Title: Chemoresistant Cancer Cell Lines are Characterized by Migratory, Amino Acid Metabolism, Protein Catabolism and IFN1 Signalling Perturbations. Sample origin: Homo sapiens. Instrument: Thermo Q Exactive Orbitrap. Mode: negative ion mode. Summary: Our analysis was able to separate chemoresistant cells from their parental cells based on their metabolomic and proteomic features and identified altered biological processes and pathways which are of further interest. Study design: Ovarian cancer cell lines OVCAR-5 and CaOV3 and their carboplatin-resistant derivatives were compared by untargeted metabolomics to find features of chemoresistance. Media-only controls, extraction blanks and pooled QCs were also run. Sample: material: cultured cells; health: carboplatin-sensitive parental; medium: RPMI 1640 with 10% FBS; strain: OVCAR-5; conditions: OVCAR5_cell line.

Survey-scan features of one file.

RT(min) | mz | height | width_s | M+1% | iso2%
0.30 | 96.935 | 5.4e6 | 12 | - | -
0.65 | 98.934 | 2.7e6 | 12 | - | -
1.07 | 98.934 | 2.8e6 | 20 | - | -
1.09 | 96.935 | 5.6e6 | 16 | - | -
1.33 | 96.935 | 5.5e6 | 11 | - | -
1.41 | 96.935 | 5.2e6 | 4 | - | -
1.45 | 98.934 | 2.8e6 | 38 | - | -
1.97 | 96.935 | 5.4e6 | 12 | - | -
2.11 | 96.935 | 5.7e6 | 5 | - | -
2.39 | 96.935 | 5.5e6 | 22 | - | -
2.46 | 98.934 | 2.8e6 | 63 | - | -
2.86 | 96.935 | 5.7e6 | 25 | - | -
2.86 | 98.934 | 2.7e6 | 12 | - | -
3.00 | 773.532 | 7.2e6 | 8 | 46 | 23
3.00 | 819.516 | 2.9e6 | 8 | 56 | 29
3.02 | 747.516 | 4.4e6 | 8 | 46 | 14
3.05 | 273.127 | 1.0e7 | 13 | 28 | -
3.05 | 473.281 | 8.4e6 | 14 | 30 | -
3.05 | 861.548 | 6.5e6 | 8 | 60 | -
3.05 | 786.527 | 4.7e6 | 8 | 45 | -
3.06 | 760.512 | 3.3e6 | 8 | 46 | 15
3.06 | 788.542 | 3.0e6 | 8 | 40 | -
3.14 | 134.865 | 2.3e7 | 15 | - | -
3.14 | 132.868 | 2.2e7 | 15 | - | -
3.14 | 339.199 | 1.6e7 | 16 | 25 | -
3.14 | 136.863 | 7.7e6 | 62 | - | -
3.14 | 311.295 | 4.5e6 | 20 | 25 | -
3.14 | 367.284 | 4.0e6 | 16 | 24 | -
3.17 | 325.184 | 2.5e7 | 14 | 20 | -
3.20 | 311.168 | 2.9e7 | 16 | 20 | 4
3.20 | 283.203 | 3.1e6 | 6 | - | -
3.21 | 297.152 | 1.3e7 | 14 | 17 | -
3.21 | 265.147 | 7.7e6 | 14 | 14 | -
3.21 | 283.238 | 2.6e6 | 5 | - | -
3.23 | 283.289 | 2.9e6 | 14 | - | -
3.24 | 818.553 | 3.8e6 | 52 | 51 | -
3.24 | 723.595 | 2.7e6 | 33 | - | -
3.26 | 283.264 | 5.1e8 | 27 | 20 | 2
3.26 | 281.248 | 2.6e7 | 21 | 23 | -
3.26 | 401.290 | 9.0e6 | 24 | - | -
3.26 | 613.540 | 6.3e6 | 11 | - | -
3.26 | 279.233 | 6.0e6 | 16 | 22 | -
3.26 | 269.248 | 5.8e6 | 21 | 24 | -
3.26 | 846.584 | 4.6e6 | 91 | 54 | -
3.26 | 641.572 | 2.8e6 | 14 | 50 | -
3.27 | 357.300 | 2.6e7 | 24 | 27 | 4
3.27 | 341.305 | 2.8e6 | 30 | - | -
3.29 | 373.259 | 6.8e6 | 33 | - | -
3.29 | 436.244 | 4.3e6 | 29 | - | -
3.29 | 585.509 | 3.4e6 | 13 | 44 | -
3.30 | 255.232 | 6.2e8 | 30 | 17 | 2
3.30 | 329.269 | 2.1e7 | 40 | 23 | 4
3.30 | 297.243 | 2.9e6 | 21 | 30 | -
3.32 | 315.290 | 6.8e6 | 39 | - | -
3.32 | 253.217 | 5.0e6 | 15 | - | -
3.32 | 695.563 | 3.5e6 | 37 | 43 | -
3.32 | 687.577 | 3.4e6 | 18 | 48 | -
3.33 | 255.211 | 3.3e6 | 24 | - | -
3.35 | 374.244 | 1.7e7 | 28 | 24 | 5
3.36 | 792.537 | 3.4e6 | 53 | - | -
3.36 | 390.285 | 2.6e6 | 33 | - | -
3.38 | 227.201 | 3.6e7 | 19 | 15 | 2
3.38 | 241.217 | 6.3e6 | 17 | 19 | -
3.38 | 277.144 | 5.3e6 | 11 | 22 | -
3.38 | 248.079 | 3.8e6 | 14 | 32 | -
3.38 | 347.279 | 3.4e6 | 32 | 36 | -
3.42 | 219.175 | 3.3e7 | 38 | 19 | -
3.44 | 293.175 | 1.4e7 | 12 | - | -
3.45 | 192.144 | 1.2e8 | 14 | 25 | -
3.45 | 199.170 | 1.5e7 | 14 | 15 | -
3.47 | 447.217 | 5.8e6 | 18 | 31 | 53
3.48 | 385.295 | 1.1e8 | 15 | 24 | 4
3.48 | 294.179 | 2.8e6 | 11 | - | -
3.50 | 185.154 | 2.8e6 | 8 | - | -
3.54 | 183.139 | 2.0e8 | 10 | 13 | 1
3.57 | 171.139 | 7.7e6 | 9 | 12 | -
3.59 | 597.303 | 6.3e6 | 27 | - | -
3.62 | 365.117 | 5.3e6 | 10 | - | -
3.71 | 157.123 | 2.0e7 | 9 | 11 | -
3.74 | 303.765 | 2.7e6 | 72 | - | -
3.85 | 289.101 | 4.1e6 | 10 | 17 | -
3.86 | 333.091 | 6.3e7 | 11 | 18 | 4
3.86 | 192.048 | 1.8e7 | 11 | 11 | 5
3.88 | 430.989 | 3.0e6 | 12 | 26 | 97
3.89 | 143.107 | 5.1e6 | 9 | 10 | -
3.94 | 125.899 | 7.4e6 | 25 | - | -
3.94 | 820.569 | 4.0e6 | 92 | - | -
3.95 | 381.699 | 4.1e6 | 33 | - | -
4.06 | 316.726 | 7.7e6 | 34 | - | -
4.06 | 405.659 | 4.5e6 | 6 | - | -
4.06 | 399.665 | 3.5e6 | 15 | - | -
4.06 | 539.411 | 3.0e6 | 17 | - | -
4.07 | 223.798 | 3.5e7 | 58 | - | -
4.07 | 221.800 | 2.5e7 | 50 | - | -
4.07 | 401.663 | 6.6e6 | 49 | - | -
4.09 | 307.112 | 2.5e7 | 15 | 21 | -
4.09 | 559.457 | 5.6e6 | 10 | 37 | -
4.09 | 201.191 | 3.8e6 | 12 | - | -
4.09 | 263.071 | 3.6e6 | 13 | - | -
4.10 | 312.730 | 2.5e7 | 15 | - | -
4.10 | 314.728 | 2.1e7 | 14 | - | -
4.10 | 310.733 | 1.3e7 | 14 | - | -
4.10 | 389.978 | 1.1e7 | 10 | 20 | 41
4.10 | 403.661 | 7.1e6 | 15 | - | -
4.10 | 227.793 | 5.2e6 | 53 | - | -
4.10 | 381.012 | 3.2e6 | 9 | - | -
4.10 | 567.443 | 2.7e6 | 13 | - | -
4.12 | 290.082 | 1.3e7 | 9 | 12 | 33
4.12 | 480.908 | 5.9e6 | 10 | - | -
4.12 | 379.013 | 4.1e6 | 7 | - | -
4.13 | 201.149 | 5.0e9 | 10 | 12 | 1
4.13 | 403.305 | 5.8e7 | 7 | 22 | 4
4.13 | 478.910 | 9.6e6 | 10 | - | -
4.13 | 299.047 | 2.7e6 | 9 | - | -
4.15 | 387.980 | 9.5e6 | 9 | - | -
4.15 | 531.425 | 6.1e6 | 9 | 29 | -
4.15 | 567.843 | 3.2e6 | 11 | - | -
4.16 | 476.912 | 5.5e6 | 10 | - | -
4.16 | 613.448 | 5.3e6 | 9 | 54 | -
4.16 | 569.841 | 4.0e6 | 7 | - | -
4.18 | 201.114 | 1.3e7 | 4 | - | -
4.37 | 201.180 | 4.3e6 | 6 | - | -
4.39 | 230.766 | 3.3e6 | 29 | - | -
4.40 | 514.324 | 6.9e6 | 72 | - | -
4.40 | 201.113 | 3.1e6 | 7 | - | -
4.51 | 201.118 | 3.2e6 | 5 | - | -
4.51 | 201.186 | 3.2e6 | 14 | - | -
4.54 | 96.935 | 3.5e6 | 35 | - | -
4.59 | 279.080 | 3.9e6 | 7 | 16 | -
4.60 | 242.186 | 4.0e6 | 5 | - | -
4.62 | 129.055 | 8.2e7 | 7 | 7 | -
4.62 | 350.117 | 5.6e6 | 5 | 22 | -
4.62 | 115.076 | 4.1e6 | 5 | - | -
4.62 | 281.850 | 3.4e6 | 4 | - | -
4.62 | 372.781 | 2.9e6 | 5 | - | -
4.62 | 283.848 | 2.8e6 | 4 | - | -
4.63 | 202.108 | 2.1e7 | 4 | 10 | -
4.63 | 159.066 | 7.8e6 | 5 | - | -
4.63 | 236.092 | 2.8e6 | 4 | - | -
4.65 | 217.144 | 1.1e7 | 4 | 14 | -
4.65 | 192.066 | 9.0e6 | 4 | 10 | -
4.65 | 226.552 | 5.0e6 | 5 | 18 | -
4.65 | 298.189 | 3.9e6 | 4 | 37 | -
4.65 | 597.386 | 3.0e6 | 4 | 35 | -
4.66 | 225.160 | 2.1e7 | 7 | 13 | 4
4.81 | 116.907 | 1.8e7 | 104 | 1 | 106
4.81 | 120.901 | 6.2e6 | 102 | - | -
4.86 | 116.899 | 8.1e6 | 133 | - | -
4.86 | 232.763 | 6.3e6 | 28 | - | -
4.93 | 96.935 | 4.4e6 | 14 | - | -
4.98 | 114.901 | 1.1e7 | 135 | - | -
4.98 | 214.797 | 3.1e6 | 126 | - | -
5.10 | 203.834 | 6.0e7 | 106 | 1 | -
5.10 | 207.830 | 2.9e7 | 102 | - | -
5.10 | 185.868 | 1.2e7 | 89 | 1 | 90
5.10 | 298.760 | 9.0e6 | 96 | 3 | 12
5.12 | 96.935 | 4.5e6 | 34 | - | -
5.12 | 189.864 | 2.8e6 | 60 | - | -
5.16 | 129.055 | 7.4e7 | 7 | 7 | -
5.16 | 209.827 | 4.1e6 | 96 | - | -
5.18 | 205.832 | 7.2e7 | 106 | - | -
5.18 | 296.762 | 3.3e7 | 99 | 2 | -
5.19 | 294.764 | 5.3e7 | 98 | - | -
5.19 | 112.985 | 3.3e7 | 29 | - | -
5.21 | 192.066 | 5.1e6 | 10 | - | -
5.22 | 371.218 | 6.7e6 | 40 | 19 | -
5.45 | 292.767 | 3.3e7 | 96 | - | -
5.92 | 387.693 | 6.9e6 | 131 | - | -
5.97 | 96.935 | 4.4e6 | 29 | - | -
6.03 | 383.697 | 1.8e7 | 141 | - | -
6.03 | 385.695 | 1.6e7 | 115 | - | -
6.03 | 381.699 | 9.4e6 | 116 | - | -
6.13 | 96.935 | 4.4e6 | 12 | - | -
6.13 | 199.884 | 3.2e6 | 78 | - | -
6.24 | 201.882 | 3.0e6 | 79 | - | -
6.27 | 290.814 | 3.3e6 | 78 | - | -
6.30 | 213.899 | 4.3e6 | 63 | 5 | -
6.33 | 474.627 | 7.1e6 | 157 | - | -
6.33 | 472.629 | 6.7e6 | 86 | - | -
6.33 | 476.625 | 3.8e6 | 112 | - | -
6.36 | 215.897 | 4.0e6 | 66 | 5 | -
6.42 | 96.935 | 4.2e6 | 18 | - | -
6.53 | 219.847 | 7.5e6 | 75 | 3 | 41
6.53 | 397.712 | 3.1e6 | 54 | - | -
6.62 | 96.935 | 3.5e6 | 8 | - | -
6.66 | 306.782 | 3.9e6 | 62 | - | -
6.68 | 308.780 | 6.5e6 | 66 | - | -
6.69 | 217.850 | 6.3e6 | 75 | 3 | -
6.69 | 310.778 | 4.0e6 | 59 | 5 | 28
6.69 | 399.710 | 2.8e6 | 54 | - | -
6.75 | 234.761 | 4.4e6 | 52 | - | -
6.75 | 230.766 | 3.6e6 | 48 | - | -
6.79 | 202.153 | 6.6e6 | 52 | 9 | -
6.83 | 201.149 | 5.4e7 | 56 | - | -
6.88 | 227.201 | 2.8e6 | 56 | 16 | -
6.89 | 105.936 | 4.5e6 | 347 | - | -
6.92 | 514.326 | 1.2e7 | 22 | 25 | 5
6.94 | 513.328 | 1.9e7 | 15 | - | -
6.95 | 451.328 | 1.9e7 | 15 | 27 | 4
6.95 | 677.495 | 8.7e6 | 12 | 41 | 11
